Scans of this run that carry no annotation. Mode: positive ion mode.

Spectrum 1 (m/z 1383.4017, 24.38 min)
# big peaks (>40%)
1334.4840 1335.3048
# mid-size peaks (10-40%)
325.0919 355.1511 357.1475 429.0748 430.0241 431.0234 503.2191 505.1183 1333.3955 1348.9171 1349.5365
# small peaks (<10%)
356.1230

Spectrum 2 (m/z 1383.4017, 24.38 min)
# big peaks (>40%)
355.0009 429.0933 430.1077 1333.4402 1334.3789
# mid-size peaks (10-40%)
341.0029 503.1284 504.1403 1318.0225 1348.1309
# small peaks (<10%)
281.1172 356.1651 415.1010 1095.1584

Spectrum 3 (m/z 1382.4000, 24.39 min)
# big peaks (>40%)
355.0683 429.1294 503.1504 1332.8746 1333.5267 1347.4974
# mid-size peaks (10-40%)
325.0701 341.0963 369.0906 371.1692 1317.2073 1331.8671
# small peaks (<10%)
415.1165 1346.8751

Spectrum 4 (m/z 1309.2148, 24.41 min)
# big peaks (>40%)
1277.1355
# mid-size peaks (10-40%)
1189.1888 1293.1564
# small peaks (<10%)
1100.1700 1101.1653 1115.1736 1187.5463 1188.3024 1203.0458 1275.9768 1277.8374 1291.9001

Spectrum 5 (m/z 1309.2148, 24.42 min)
# big peaks (>40%)
1275.9769
# mid-size peaks (10-40%)
1187.8910 1291.9456
# small peaks (<10%)
1026.0477 1099.9596 1113.1715 1114.1091 1202.0972 1274.4918 1276.7131

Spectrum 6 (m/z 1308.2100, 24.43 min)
# big peaks (>40%)
1275.1377
# mid-size peaks (10-40%)
1187.0399 1291.0692
# small peaks (<10%)
1025.0779 1099.0581 1113.0681 1201.1548 1274.0007 1275.9467

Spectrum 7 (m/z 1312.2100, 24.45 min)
# big peaks (>40%)
1279.1312
# mid-size peaks (10-40%)
1191.0359 1278.5215 1295.0519
# small peaks (<10%)
1101.0400 1102.0393 1102.9946 1116.0712 1116.9948 1189.0094 1190.1331 1204.9586 1293.9594 1295.9376

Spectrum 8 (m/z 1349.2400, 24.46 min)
# big peaks (>40%)
894.8712 1034.8816 1176.5342 1261.1257 1264.7632 1312.8279 1332.2351
# mid-size peaks (10-40%)
311.2239 533.3785 1076.2325 1216.8394 1295.0560 1298.0691 1333.2959

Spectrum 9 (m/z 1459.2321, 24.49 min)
# big peaks (>40%)
1337.1100
# mid-size peaks (10-40%)
1235.0258 1249.1449 1323.0098 1336.4270 1352.4154 1353.2263 1410.3240 1411.1803 1424.6333 1425.3015 1426.9828
# small peaks (<10%)
1263.1827 1443.1770

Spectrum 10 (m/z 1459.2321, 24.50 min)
# big peaks (>40%)
1336.1624 1424.0952
# mid-size peaks (10-40%)
1234.0437 1247.9899 1321.9994 1335.3304 1351.3796 1352.0715 1410.0980 1423.3174 1426.2097 1442.0492
# small peaks (<10%)
1321.1798 1409.3218

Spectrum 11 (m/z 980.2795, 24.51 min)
# big peaks (>40%)
149.0452 221.0849 225.0434 281.0519 299.0623 341.0187 355.0707 359.0295 415.0378
# mid-size peaks (10-40%)
147.0660 207.0329 239.0957 285.0104 429.0900

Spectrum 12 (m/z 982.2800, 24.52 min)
# big peaks (>40%)
149.0452 221.0849 225.0434 281.0519 299.0622 341.0185 355.0707 359.0295
# mid-size peaks (10-40%)
282.0521 342.0191 343.0167 356.0717 357.0685 415.0373

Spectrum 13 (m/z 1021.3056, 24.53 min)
# big peaks (>40%)
936.6467 960.5672 962.0011 984.7809 985.6176 1003.6639
# mid-size peaks (10-40%)
568.5685 663.7386 877.6716 888.8142 903.8008 935.6500 942.6661 1002.9853

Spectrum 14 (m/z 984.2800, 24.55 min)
# big peaks (>40%)
149.0450 221.0847 225.0432 281.0515 282.0524 283.0488 299.0620 341.0182 342.0193 343.0168 355.0703 356.0712 357.0681 361.0265

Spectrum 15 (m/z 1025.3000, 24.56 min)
# big peaks (>40%)
282.0043 429.1181 615.1036 813.4731 938.0453 994.7722 1007.0508 1011.0307
# mid-size peaks (10-40%)
507.2408 591.6862 877.8699 965.6351 999.4924 1007.8040

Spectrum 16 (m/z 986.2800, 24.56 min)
# big peaks (>40%)
149.0452 151.0418 221.0849 222.0855 223.0814 225.0434 281.0518 282.0522 283.0491 301.0599 343.0161 344.0165 357.0686 361.0273

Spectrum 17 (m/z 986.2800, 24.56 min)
# big peaks (>40%)
986.2795
# mid-size peaks (10-40%)
431.1212 432.1239
# small peaks (<10%)
281.0710 282.0502 283.0358 357.1213 430.1312 433.0899 504.1678 505.1418 506.1298 507.1105 968.1939

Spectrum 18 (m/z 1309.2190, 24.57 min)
# big peaks (>40%)
1189.1588 1277.1034 1293.2905
# mid-size peaks (10-40%)
1188.3193 1203.2037 1292.4966
# small peaks (<10%)
1012.9530 1026.9957 1100.2527 1101.1162 1114.2687 1115.2126 1186.9545 1275.6246

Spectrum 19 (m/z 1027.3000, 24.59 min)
# big peaks (>40%)
939.0452 997.9672
# mid-size peaks (10-40%)
355.0392 505.1708 911.4310 939.9294 967.4175 969.2648 983.8004 994.1667 996.7202 1009.1323 1009.9266 1012.8456

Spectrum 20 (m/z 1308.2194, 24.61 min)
# big peaks (>40%)
1188.2032 1275.9742 1292.0109
# mid-size peaks (10-40%)
1114.1586 1187.5524 1202.1754 1290.8610
# small peaks (<10%)
1025.9014 1099.3309 1100.1583 1220.9822 1242.5479 1276.6699 1293.0366

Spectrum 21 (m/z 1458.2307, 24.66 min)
# big peaks (>40%)
1336.0648
# mid-size peaks (10-40%)
1248.0406 1262.0734 1321.8870 1335.1444 1351.9293 1410.1678 1423.5012 1424.1567
# small peaks (<10%)
1233.9424 1247.1620 1261.3229 1425.8766 1442.1689

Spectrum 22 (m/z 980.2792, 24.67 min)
# big peaks (>40%)
149.0453 221.0849 225.0435 281.0520 299.0623 341.0187 355.0708 359.0297 415.0378
# mid-size peaks (10-40%)
147.0660 207.0328 239.0955 285.0104 429.0900

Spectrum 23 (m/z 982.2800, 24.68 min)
# big peaks (>40%)
149.0450 221.0845 225.0430 281.0518 299.0620 341.0178 355.0709 359.0286
# mid-size peaks (10-40%)
147.0659 239.0957 282.0522 342.0192 343.0151 356.0707

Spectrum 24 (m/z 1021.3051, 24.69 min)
# big peaks (>40%)
783.9681 792.9872 831.5156 881.6531 900.9094 980.0459 984.6522 985.8091
# mid-size peaks (10-40%)
409.3422 445.4846 665.1299 963.3403 1004.5717 1007.7559

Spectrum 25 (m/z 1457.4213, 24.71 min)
# big peaks (>40%)
355.0194 1408.2378 1409.2576
# mid-size peaks (10-40%)
356.1259 429.0795 430.0803 431.1260 502.9994 504.0844 505.0820 1261.0618 1335.1460 1351.0863 1423.2882

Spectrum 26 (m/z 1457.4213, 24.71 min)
# big peaks (>40%)
429.0568 503.0934 1408.1628
# mid-size peaks (10-40%)
342.0432 355.0081 355.9990 430.0747 504.1890 1407.0510 1422.2456
# small peaks (<10%)
341.0685 445.1414 1390.0204 1391.9995

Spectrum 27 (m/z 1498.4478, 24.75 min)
# big peaks (>40%)
1262.2958 1380.4248 1451.2625 1480.0601
# mid-size peaks (10-40%)
920.2701 966.2562 1131.0375 1233.1459 1410.0514 1436.5817 1452.2229 1453.5369 1471.4321 1481.4712

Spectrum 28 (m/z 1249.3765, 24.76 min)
# big peaks (>40%)
1201.4080
# mid-size peaks (10-40%)
1129.2281 1200.7104 1217.2623
# small peaks (<10%)
905.4214 977.6934 979.3717 1041.1199 1128.4509 1143.2195 1199.5354 1216.4569 1232.5890 1233.3602

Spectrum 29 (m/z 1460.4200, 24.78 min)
# big peaks (>40%)
1337.0471 1411.3301
# mid-size peaks (10-40%)
355.0146 357.0308 430.2088 431.1945 505.0953 1323.0807 1352.2424 1353.2324 1410.4685 1425.1625 1442.5184
# small peaks (<10%)
1424.3445

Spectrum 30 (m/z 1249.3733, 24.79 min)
# big peaks (>40%)
237.0801
# mid-size peaks (10-40%)
149.0450 221.0856 223.0634 225.0436 238.0801 281.0532
# small peaks (<10%)
252.0597 257.7752 460.9543 530.4211 594.9440 789.9044 928.6724

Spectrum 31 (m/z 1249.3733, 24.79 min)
# big peaks (>40%)
1200.2244 1216.1328
# mid-size peaks (10-40%)
1128.1216 1232.2568
# small peaks (<10%)
904.3212 966.0840 978.2740 1040.0955 1054.0632 1127.1484 1142.0864 1198.8214 1214.8738 1231.6185

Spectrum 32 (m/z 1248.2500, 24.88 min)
# big peaks (>40%)
1215.0823
# mid-size peaks (10-40%)
1127.0392 1141.1172 1199.2576 1231.1929
# small peaks (<10%)
951.0233 965.0505 977.0209 1039.0914 1053.2128 1160.0039 1198.0824 1216.0034 1229.9062

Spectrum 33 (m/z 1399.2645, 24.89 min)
# big peaks (>40%)
1276.4071 1277.1355 1292.9595
# mid-size peaks (10-40%)
1189.1622 1351.1178 1365.1190
# small peaks (<10%)
1101.0874 1175.1315 1188.3861 1203.1998 1262.3319 1263.1986 1275.2522 1383.1981

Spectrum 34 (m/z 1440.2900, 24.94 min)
# big peaks (>40%)
722.6907 724.6830 1247.9230 1336.1595 1352.6339 1378.9323 1380.2781 1384.1361 1393.6975 1394.5165 1422.0675 1423.0820
# mid-size peaks (10-40%)
800.4486 1160.1731

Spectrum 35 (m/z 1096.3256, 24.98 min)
# big peaks (>40%)
628.4189 1074.9041 1078.2218
# mid-size peaks (10-40%)
355.2289 837.3841 923.5734 1055.8484 1061.2952 1067.6674 1076.0276 1079.8210 1086.3979
# small peaks (<10%)
1078.8658 1082.4155

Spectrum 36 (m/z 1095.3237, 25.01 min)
# big peaks (>40%)
628.1816 911.9349 1056.9000 1059.8494 1062.1035 1073.9027 1074.9558 1077.8860
# mid-size peaks (10-40%)
720.7543 1048.8170 1078.8080

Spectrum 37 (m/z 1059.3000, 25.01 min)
# big peaks (>40%)
355.0257 356.0257 357.0115 358.0222 431.0629 505.1833 1042.2368
# mid-size peaks (10-40%)
281.0142 281.9927 283.0723 359.0220 430.0820 432.0358 506.0728

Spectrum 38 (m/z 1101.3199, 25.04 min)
# big peaks (>40%)
625.0331 947.0535 1040.2661 1052.3503 1076.0664 1082.8138 1084.6168
# mid-size peaks (10-40%)
535.0494 610.0510 805.0831 1013.1378 1056.8123 1075.0120 1076.8188

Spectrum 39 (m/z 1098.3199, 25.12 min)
# big peaks (>40%)
705.2821 937.5045 1053.9320 1075.9628 1079.1057 1081.0415
# mid-size peaks (10-40%)
368.9537 1052.9603 1064.5811 1067.6967 1074.7611 1077.0156 1080.0376

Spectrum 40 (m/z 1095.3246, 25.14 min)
# big peaks (>40%)
992.7944 1076.9128 1078.0538
# mid-size peaks (10-40%)
1060.8011
# small peaks (<10%)
1038.9188

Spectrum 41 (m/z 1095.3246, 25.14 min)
# big peaks (>40%)
1059.6959 1063.2621 1074.7444 1077.7194
# mid-size peaks (10-40%)
425.2553 695.1257 941.6531 963.1288 1036.1294 1046.6387 1053.1981 1075.9211 1078.8348 1080.6150

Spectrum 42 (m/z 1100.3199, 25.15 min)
# big peaks (>40%)
429.0060 1012.0744 1015.6196 1041.1659 1075.0823 1077.9584
# mid-size peaks (10-40%)
473.5122 738.3979 877.8651 957.1826 1060.8254 1071.5789 1082.4708 1083.0870

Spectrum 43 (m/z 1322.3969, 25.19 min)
# big peaks (>40%)
237.0798
# mid-size peaks (10-40%)
223.0658 238.0805
# small peaks (<10%)
187.9206 194.8154 207.0698 209.9105 297.3303 406.0949 831.9184 880.7733 971.0145 994.6534 1090.0530

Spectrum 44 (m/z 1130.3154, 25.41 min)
# big peaks (>40%)
355.0801 356.0837 357.0609 429.0822 430.0726 431.0780 432.1072
# mid-size peaks (10-40%)
283.0935 340.9714 343.0161 358.0964 504.1880 505.1187 1115.3242

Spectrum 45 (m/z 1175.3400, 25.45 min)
# big peaks (>40%)
883.6744 972.4272 1090.4541
# mid-size peaks (10-40%)
714.0482 941.6315 966.8879 1097.9546 1143.8683 1145.6196 1153.7848

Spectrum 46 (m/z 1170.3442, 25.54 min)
# big peaks (>40%)
1130.3624 1136.9479 1145.3783 1153.2516
# mid-size peaks (10-40%)
430.1408 824.6003 855.5933 1111.9315 1151.2661 1153.8573 1155.7659 1158.8842

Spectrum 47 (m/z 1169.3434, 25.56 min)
# big peaks (>40%)
1112.7991 1152.7115
# mid-size peaks (10-40%)
963.9106 970.9928 1085.7987 1110.2284 1115.7275 1116.6130 1118.7546 1134.1387 1147.8893 1149.7378

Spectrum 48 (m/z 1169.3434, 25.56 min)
# big peaks (>40%)
291.3570 625.3520 1037.5231 1067.6383 1104.3550 1135.5801 1151.2368
# mid-size peaks (10-40%)
1087.5065 1109.7827 1111.0918 1119.7207 1125.6907 1134.6605 1155.7839

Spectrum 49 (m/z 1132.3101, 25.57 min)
# big peaks (>40%)
354.9957 356.0032 357.1150 429.1609 430.0760 431.0813
# mid-size peaks (10-40%)
267.0054 283.1334 343.0891 358.2021 359.1432 432.2791 504.2667 1115.1676

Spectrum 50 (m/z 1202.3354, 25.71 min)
# big peaks (>40%)
149.0452 221.0850 225.0433 281.0518 299.0619 341.0185 355.0704 359.0298
# mid-size peaks (10-40%)
147.0658 239.0957 266.9999 285.0117 356.0707 415.0378

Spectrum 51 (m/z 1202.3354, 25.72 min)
# big peaks (>40%)
149.0448 221.0845 225.0437 281.0516 285.0105 299.0619 341.0183 355.0705 359.0287
# mid-size peaks (10-40%)
147.0661 207.0329 239.0957 266.9997 415.0367

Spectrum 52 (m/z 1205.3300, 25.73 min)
# big peaks (>40%)
149.0451 221.0845 225.0432 281.0518 299.0622 341.0185 355.0700
# mid-size peaks (10-40%)
239.0951 282.0518 285.0099 342.0187 343.0164 356.0701 359.0294

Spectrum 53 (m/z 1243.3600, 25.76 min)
# big peaks (>40%)
1207.9795 1224.9846 1225.9619
# mid-size peaks (10-40%)
1103.3240 1128.6132 1158.8270 1179.1907 1200.5713 1229.3883
# small peaks (<10%)
1195.9994

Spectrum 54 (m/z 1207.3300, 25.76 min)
# big peaks (>40%)
281.0545 355.0839 356.0322 357.0428 429.0967 430.0565 431.0473 432.0186 505.0839 1190.1604
# mid-size peaks (10-40%)
282.9974 343.0667 504.1361 506.1353

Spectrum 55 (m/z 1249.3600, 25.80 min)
# big peaks (>40%)
719.4368 1087.0786 1161.1764
# mid-size peaks (10-40%)
281.0986 344.1723 431.1061 503.0640 879.3451 995.7441 997.6315 1163.8339 1200.6604 1213.1902 1226.1956

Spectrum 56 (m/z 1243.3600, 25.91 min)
# big peaks (>40%)
1225.1550 1226.0555
# mid-size peaks (10-40%)
1111.9199 1178.4703 1207.9270
# small peaks (<10%)
539.1065 957.8005 1183.2186 1186.0652 1199.0563

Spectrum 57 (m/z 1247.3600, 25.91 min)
# big peaks (>40%)
1079.8601 1189.1486 1203.5839 1211.1379 1212.3732 1217.4207 1221.8081 1237.7047
# mid-size peaks (10-40%)
1052.3887 1105.2948 1184.9116 1220.7991 1229.4620 1240.8818

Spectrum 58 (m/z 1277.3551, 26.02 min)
# big peaks (>40%)
149.0452 221.0848 225.0434 281.0519 299.0623 341.0184 355.0709
# mid-size peaks (10-40%)
147.0659 207.0325 239.0956 285.0104 342.0195 356.0721 359.0295

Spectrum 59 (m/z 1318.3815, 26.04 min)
# big peaks (>40%)
859.0013 948.1364 1107.6273 1256.4792 1259.2747 1273.4106 1283.0430 1302.5630
# mid-size peaks (10-40%)
344.9875 1262.0571 1276.6476 1300.6101 1301.3070 1307.5481

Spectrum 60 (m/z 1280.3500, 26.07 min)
# big peaks (>40%)
281.0573 355.1040 356.0660 357.0905 429.0913 430.1120 431.0977 505.1149
# mid-size peaks (10-40%)
343.0521 358.0612 432.0997 503.1588 504.1412 1263.4862

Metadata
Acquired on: LTQ Velos ETD
This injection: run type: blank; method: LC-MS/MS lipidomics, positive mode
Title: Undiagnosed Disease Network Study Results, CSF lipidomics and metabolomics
